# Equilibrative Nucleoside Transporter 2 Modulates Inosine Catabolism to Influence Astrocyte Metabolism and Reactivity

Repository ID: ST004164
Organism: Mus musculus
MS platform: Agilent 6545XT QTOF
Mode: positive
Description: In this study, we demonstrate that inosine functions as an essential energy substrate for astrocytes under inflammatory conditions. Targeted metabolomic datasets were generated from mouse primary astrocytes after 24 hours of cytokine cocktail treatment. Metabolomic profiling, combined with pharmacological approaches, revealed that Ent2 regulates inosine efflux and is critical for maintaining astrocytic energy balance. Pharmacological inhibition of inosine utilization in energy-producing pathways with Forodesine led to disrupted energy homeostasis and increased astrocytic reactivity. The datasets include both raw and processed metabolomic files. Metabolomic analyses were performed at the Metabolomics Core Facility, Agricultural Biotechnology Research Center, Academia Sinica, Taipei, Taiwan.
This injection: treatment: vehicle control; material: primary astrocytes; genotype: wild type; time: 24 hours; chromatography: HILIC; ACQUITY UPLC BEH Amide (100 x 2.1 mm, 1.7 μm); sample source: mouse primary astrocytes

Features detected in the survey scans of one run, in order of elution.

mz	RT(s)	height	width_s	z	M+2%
112.095	113	3.8e2	14	-	-
250.987	113	3.7e2	4	-	-
141.091	113	3.5e2	3	-	-
517.348	113	2.8e2	2	-	-
97.065	114	1.2e3	36	-	-
185.165	114	1.1e3	5	-	-
399.347	114	9.9e2	8	-	-
181.999	114	7.9e2	2	-	-
391.284	114	7.4e2	3	-	-
183.996	114	7.4e2	3	-	-
201.087	114	6.9e2	3	-	-
110.045	114	6.8e2	2	-	-
244.011	114	6.8e2	5	-	-
425.362	114	6.4e2	32	-	-
225.035	114	5.6e2	4	-	-
55.054	114	4.7e2	7	-	-
116.053	114	4.7e2	11	-	-
226.180	114	3.6e2	8	-	-
118.065	114	1.1e3	3	-	-
713.065	114	1.1e3	4	-	-
165.010	114	7.4e2	3	-	-
501.053	114	6.2e2	4	-	-
444.055	115	1.1e3	5	-	-
499.056	115	9.1e2	4	-	-
497.058	115	8.3e2	4	-	-
715.062	115	8.3e2	4	-	-
711.068	115	8.1e2	4	-	-
709.071	115	4.3e2	4	-	-
389.055	115	3.8e2	5	-	-
446.052	115	1.2e3	5	-	-
393.050	115	8.3e2	7	-	-
717.058	115	5.2e2	2	-	-
442.059	115	4.4e2	2	-	-
395.047	116	4.7e2	7	-	-
552.058	116	4.3e2	10	-	-
391.053	116	9.3e2	7	-	-
1196.083	116	5.1e2	12	-	-
554.056	117	3.7e2	5	-	-
73.034	117	2.9e2	5	-	-
1192.088	118	5.2e2	12	-	-
339.048	118	3.8e2	3	-	-
1190.091	120	2.9e2	10	-	-
553.057	121	3.3e2	10	-	-
554.054	123	4.1e2	3	-	-
143.063	124	1.0e3	13	-	-
141.067	125	1.3e3	15	-	-
71.037	125	1.0e3	15	-	-
1194.085	125	5.2e2	12	-	-
73.034	125	3.7e2	5	-	-
90.061	125	1.1e3	13	-	-
107.087	125	8.9e2	18	-	-
196.067	125	8.1e2	8	-	-
234.041	125	7.7e2	13	-	-
194.070	125	7.4e2	13	-	-
249.070	125	3.8e2	8	-	-
246.170	125	3.5e2	2	-	-
336.052	126	9.9e2	15	-	-
124.041	126	9.7e2	14	-	-
342.044	126	7.1e2	15	-	-
289.040	126	7.1e2	9	-	-
126.037	126	6.8e2	13	-	-
81.913	126	3.9e2	18	-	-
395.047	126	2.6e2	5	-	-
83.911	127	1.3e3	47	-	-
112.051	127	1.2e3	6	-	-
110.045	127	8.5e2	6	-	-
154.041	127	3.8e2	2	-	-
197.002	127	3.4e2	5	-	-
82.914	127	3.2e2	2	-	-
57.043	127	2.9e2	5	-	-
343.005	127	9.8e2	5	-	-
291.998	127	6.5e2	5	-	-
93.019	127	5.5e2	6	-	-
341.008	127	4.5e2	4	-	-
285.102	127	3.9e2	2	-	-
85.050	127	3.2e2	3	-	-
399.347	128	1.1e3	19	-	-
290.002	128	8.4e2	5	-	-
345.001	128	7.8e2	5	-	-
236.999	128	6.2e2	5	-	-
197.973	128	5.4e2	5	-	-
358.978	128	4.2e2	3	-	-
346.999	128	3.4e2	4	-	-
143.118	128	2.5e2	3	-	-
78.985	128	8.1e2	4	-	-
199.969	128	5.9e2	5	-	-
235.002	128	5.7e2	5	-	-
185.993	128	5.7e2	5	-	-
108.044	128	4.1e2	4	-	-
313.095	128	3.8e2	4	-	-
155.107	128	3.4e2	4	-	-
360.976	128	3.4e2	2	-	-
95.086	129	1.1e3	41	-	-
109.101	129	6.6e2	43	-	-
186.954	129	5.9e2	5	-	-
288.005	129	5.6e2	6	-	-
199.983	129	5.0e2	14	-	-
204.925	129	4.3e2	5	-	-
83.050	129	3.9e2	7	-	-
94.065	129	3.3e2	4	-	-
363.934	129	2.9e2	3	-	-
119.036	129	2.8e2	3	-	-
149.096	129	2.8e2	9	-	-
427.377	129	8.3e2	28	-	-
112.895	129	8.3e2	13	-	-
182.081	129	5.4e2	18	-	-
202.927	129	4.4e2	5	-	-
347.960	129	4.2e2	5	-	-
83.085	129	4.1e2	8	-	-
106.066	129	3.9e2	4	-	-
229.154	129	3.9e2	2	-	-
102.091	129	2.7e2	3	-	-
80.948	130	9.6e2	15	-	-
125.071	130	7.4e2	44	-	-
188.951	130	6.7e2	6	-	-
124.076	130	5.4e2	6	-	-
85.065	130	4.9e2	41	-	-
402.233	130	2.7e2	4	-	-
96.922	130	8.4e2	12	-	-
111.044	130	4.8e2	42	-	-
216.032	130	4.1e2	6	-	-
315.111	131	1.2e3	6	-	-
117.110	131	5.2e2	42	-	-
112.022	131	3.5e2	3	-	-
138.052	131	3.4e2	15	-	-
226.108	131	3.2e2	17	-	-
82.029	131	3.0e2	3	-	-
86.990	131	8.8e2	5	-	-
137.070	131	7.6e2	8	-	-
239.046	131	6.1e2	4	-	-
171.059	131	5.2e2	5	-	-
210.050	131	5.1e2	6	-	-
112.076	131	4.7e2	7	-	-
144.011	131	4.2e2	3	-	-
318.939	131	2.7e2	4	-	-
105.001	132	1.3e3	5	-	-
73.011	132	1.0e3	5	-	-
90.037	132	5.6e2	5	-	-
157.043	132	5.1e2	5	-	-
57.034	132	4.9e2	6	-	-
341.180	132	3.5e2	4	-	-
74.060	132	3.5e2	6	-	-
250.987	132	3.3e2	18	-	-
165.054	132	3.2e2	8	-	-
358.207	132	3.2e2	4	-	-
126.001	132	1.2e3	5	-	-
107.049	132	1.1e3	7	-	-
131.049	132	8.5e2	6	-	-
179.079	132	6.4e2	4	-	-
156.048	132	6.1e2	7	-	-
239.186	132	5.2e2	8	-	-
80.050	132	4.2e2	8	-	-
376.258	132	3.2e2	6	-	-
105.070	132	2.8e2	4	-	-
70.066	133	1.3e3	9	-	-
99.044	133	7.3e2	40	-	-
170.118	133	4.4e2	5	-	-
130.086	133	3.5e2	11	-	-
243.040	133	2.9e2	3	-	-
173.092	133	2.3e2	3	-	-
93.070	133	8.3e2	37	-	-
89.042	133	5.5e2	6	-	-
199.091	133	4.5e2	6	-	-
114.893	133	4.2e2	11	-	-
154.033	133	3.7e2	4	-	-
141.102	133	2.9e2	2	-	-
110.035	134	6.2e2	10	-	-
96.045	134	3.5e2	6	-	-
449.359	134	3.4e2	13	-	-
211.134	134	2.9e2	4	-	-
297.154	134	8.4e2	5	-	-
118.065	134	4.3e2	6	-	-
249.061	134	3.4e2	5	-	-
111.055	134	3.2e2	9	-	-
149.060	134	3.1e2	5	-	-
169.133	134	3.0e2	8	-	-
196.168	134	2.8e2	6	-	-
102.091	134	2.7e2	6	-	-
132.081	135	1.2e3	7	-	-
79.054	135	1.1e3	10	-	-
147.988	135	1.0e3	4	-	-
109.064	135	7.1e2	9	-	-
242.129	135	5.7e2	14	-	-
82.945	135	4.6e2	12	-	-
137.097	135	4.4e2	6	-	-
258.054	135	4.2e2	4	-	-
112.094	135	3.3e2	11	-	-
180.102	135	7.5e2	14	-	-
247.074	135	6.7e2	13	-	-
168.065	135	5.9e2	5	-	-
130.065	135	5.3e2	6	-	-
85.910	135	5.0e2	47	-	-
314.180	135	3.2e2	2	-	-
157.085	135	3.1e2	4	-	-
166.061	135	2.7e2	4	-	-
95.060	136	9.9e2	6	-	-
146.060	136	9.8e2	6	-	-
179.106	136	2.7e2	3	-	-
253.075	136	1.0e3	4	-	-
240.043	136	9.2e2	4	-	-
